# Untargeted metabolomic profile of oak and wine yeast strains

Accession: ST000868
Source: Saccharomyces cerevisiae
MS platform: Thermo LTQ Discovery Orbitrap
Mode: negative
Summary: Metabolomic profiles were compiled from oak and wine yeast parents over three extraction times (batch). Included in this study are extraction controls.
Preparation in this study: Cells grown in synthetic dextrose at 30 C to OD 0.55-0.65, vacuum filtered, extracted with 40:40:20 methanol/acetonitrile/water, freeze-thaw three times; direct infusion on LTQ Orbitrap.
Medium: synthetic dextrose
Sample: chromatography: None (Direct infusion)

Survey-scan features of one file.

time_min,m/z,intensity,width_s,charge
0.19,392.089,5.2e4,5,-
0.19,154.999,3.6e4,4,-
0.19,275.126,2.6e4,3,-
0.20,254.866,1.3e5,11,-
0.20,450.903,8.7e4,6,-
0.20,374.816,6.0e4,6,-
0.20,280.986,5.3e4,9,-
0.20,232.903,5.3e4,9,-
0.20,284.013,3.7e4,4,-
0.20,472.886,3.2e4,3,-
0.20,418.955,2.8e4,5,-
0.21,125.025,1.3e5,6,-
0.21,270.840,9.7e4,7,-
0.21,321.064,9.6e4,4,-
0.21,335.080,7.7e4,3,-
0.21,129.020,6.3e4,10,-
0.21,302.968,5.9e4,5,-
0.21,228.919,5.6e4,8,-
0.21,139.008,4.0e4,3,-
0.21,406.767,2.9e4,3,-
0.21,356.897,2.9e4,5,-
0.21,316.853,2.7e4,2,-
0.22,146.046,1.6e6,6,1
0.22,174.089,3.6e5,13,-
0.22,325.126,2.1e5,5,-
0.22,168.991,1.7e5,13,-
0.22,134.917,1.3e5,13,-
0.22,434.930,9.9e4,11,-
0.22,326.110,9.2e4,3,-
0.22,188.057,6.6e4,5,-
0.22,354.152,6.6e4,5,-
0.22,174.078,4.5e4,5,-
0.22,281.970,4.4e4,6,-
0.22,699.523,4.2e4,11,-
0.22,316.817,2.7e4,3,-
0.23,145.062,1.1e6,13,1
0.23,132.031,3.4e5,5,-
0.23,184.002,1.5e5,8,-
0.23,205.053,5.6e4,13,-
0.23,310.012,3.1e4,6,-
0.23,367.106,2.0e6,3,1
0.23,366.109,4.7e5,3,-
0.23,247.064,2.0e5,3,-
0.23,307.085,1.0e5,3,-
0.23,336.962,6.1e4,6,-
0.23,246.067,4.1e4,3,-
0.23,316.602,2.6e4,3,-
0.23,127.021,2.6e4,3,-
0.24,154.063,1.1e5,6,-
0.24,187.042,9.7e4,4,-
0.24,292.822,5.5e4,8,-
0.24,157.032,5.5e4,3,-
0.24,277.074,5.0e4,4,-
0.24,144.067,2.7e4,8,-
0.25,359.120,3.9e5,5,-
0.25,161.046,1.9e5,14,-
0.25,168.028,1.2e5,8,-
0.25,104.036,7.4e4,14,-
0.25,283.030,7.3e4,5,-
0.25,131.036,6.0e4,14,-
0.25,485.775,4.8e4,6,-
0.25,217.012,4.7e4,6,-
0.25,215.033,4.3e4,8,-
0.25,265.021,3.9e4,4,-
0.25,196.937,3.1e4,2,-
0.25,244.894,2.8e4,5,-
0.26,179.057,8.4e5,11,1
0.26,156.991,8.3e4,8,-
0.26,183.018,6.4e4,10,-
0.26,153.018,5.4e4,10,-
0.26,173.094,4.0e4,14,-
0.26,66.085,3.0e4,4,-
0.27,167.044,7.3e4,6,-
0.27,141.017,7.0e4,8,-
0.28,268.860,4.5e4,7,-
0.28,112.986,2.9e4,4,-
0.28,316.703,1.9e4,4,-
0.29,251.098,6.0e4,7,-
0.29,174.909,3.6e4,7,-
0.29,241.218,2.6e4,4,-
0.32,94.981,2.8e6,16,-
0.32,157.064,1.7e5,19,-
0.32,256.855,4.0e4,4,-
0.32,158.971,5.7e4,8,-
0.32,290.842,4.5e4,6,-
0.32,248.870,3.5e4,4,-
0.32,250.145,3.1e4,6,-
0.33,270.849,9.4e4,13,-
0.33,252.886,3.3e4,6,-
0.34,236.862,2.3e5,14,-
0.34,281.108,9.3e4,7,-
0.34,198.906,9.0e4,17,-
0.34,188.903,7.6e4,3,-
0.34,238.860,6.2e4,12,-
0.34,211.061,6.0e4,13,-
0.34,485.790,4.5e4,4,-
0.35,154.916,6.0e4,10,-
0.35,132.937,5.4e4,10,-
0.35,230.950,5.3e4,18,-
0.35,348.827,5.2e4,11,-
0.35,150.948,5.0e4,25,-
0.35,262.878,4.7e4,14,-
0.35,252.961,2.9e4,17,-
0.35,399.855,2.7e4,2,-
0.35,404.827,2.4e4,4,-
0.36,342.826,1.7e5,16,-
0.36,358.800,7.8e4,17,-
0.36,699.529,3.7e4,2,-
0.36,381.233,2.8e4,4,-
0.36,66.085,1.9e4,6,-
0.38,316.596,2.3e4,4,-
0.40,399.861,4.0e4,4,-
0.41,228.932,3.3e4,2,-
0.41,316.962,2.8e4,4,-
0.41,276.854,1.4e5,16,-
0.41,318.901,5.9e4,19,-
0.41,330.864,3.2e4,11,-
0.43,147.068,4.5e4,11,-
0.43,278.852,4.3e4,4,-
0.43,76.963,3.0e4,7,-
0.44,220.888,7.4e5,20,-
0.44,254.875,1.6e5,20,-
0.44,115.017,1.1e5,21,-
0.44,320.844,8.8e4,14,-
0.44,354.832,5.8e4,10,-
0.44,145.099,5.6e4,26,-
0.44,188.903,4.6e4,9,-
0.44,195.871,3.8e4,8,-
0.44,235.041,3.8e4,10,-
0.45,160.950,2.0e5,15,-
0.45,116.960,2.0e5,14,-
0.45,173.105,1.5e5,20,-
0.45,196.963,7.2e4,11,-
0.45,308.928,6.1e4,19,-
0.45,195.880,5.3e4,9,-
0.45,317.161,4.2e4,8,-
0.45,247.055,3.2e4,4,-
0.46,270.881,8.9e4,19,-
0.46,699.511,3.9e4,5,-
0.46,344.824,3.1e4,5,-
0.47,316.838,3.0e4,6,-
0.48,260.880,2.9e5,24,-
0.49,159.007,1.2e5,21,-
0.49,248.870,4.5e4,5,-
0.50,195.870,4.5e4,3,-
0.50,96.985,3.2e4,2,-
0.52,196.934,3.2e4,10,-
0.53,304.870,9.0e4,16,-
0.53,219.067,3.2e4,4,-
0.54,399.815,4.2e4,6,-
0.54,211.914,2.6e4,4,-
0.54,235.041,2.4e4,5,-
0.55,323.190,3.8e4,12,-
0.56,195.878,7.6e4,4,-
0.57,199.171,3.5e4,12,-
0.57,250.145,3.2e4,5,-
0.58,117.037,2.8e4,4,-
0.59,269.249,3.3e4,5,-
0.60,132.937,3.4e4,9,-
0.62,783.502,4.2e4,27,-
0.62,439.274,3.9e4,4,-
0.62,234.933,2.6e4,4,-
0.63,178.963,3.7e4,9,-
0.64,699.529,4.2e4,9,-
0.65,156.955,5.3e4,13,-
0.65,316.819,2.9e4,8,-
0.66,292.892,2.5e4,5,-
0.67,196.887,2.4e4,4,-
0.67,360.839,2.8e4,3,-
0.71,288.896,9.3e4,3,-
